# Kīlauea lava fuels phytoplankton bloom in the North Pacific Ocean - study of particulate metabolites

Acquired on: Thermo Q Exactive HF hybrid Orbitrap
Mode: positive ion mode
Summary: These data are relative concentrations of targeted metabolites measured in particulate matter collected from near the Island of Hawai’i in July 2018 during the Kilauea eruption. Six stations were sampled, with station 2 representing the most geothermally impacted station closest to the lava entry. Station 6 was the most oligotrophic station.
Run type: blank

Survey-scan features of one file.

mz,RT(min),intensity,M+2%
432.2383,9.60,1.3e6,4
288.2897,9.65,1.9e6,1
194.1177,9.69,1.4e6,-
110.5220,9.81,8.8e5,-
302.3053,10.16,1.4e6,2
173.0302,10.26,1.2e6,-
277.1800,10.26,1.1e6,-
110.0204,10.51,9.2e6,-
180.0444,10.59,2.6e6,-
196.0169,10.59,1.2e6,-
313.1435,10.97,2.6e6,2
149.0234,10.97,1.5e6,-
123.0490,11.17,1.8e6,-
122.5473,11.62,1.5e7,-
270.2792,11.72,9.2e5,-
425.2875,11.91,9.9e5,3
420.3321,11.91,9.1e5,4
111.0205,12.42,6.8e5,-
94.0456,12.49,9.1e5,-
213.9830,12.84,9.8e5,-
198.0106,13.09,2.4e6,-
338.3417,13.10,8.0e5,2
188.0617,13.23,1.2e6,-
171.1492,13.23,8.7e5,-
118.0654,13.24,6.2e6,-
200.0076,13.37,7.9e5,-
537.5357,14.44,1.7e6,7
565.5672,14.80,1.5e6,8
663.4541,14.91,1.3e6,11
144.9821,17.93,2.3e7,45
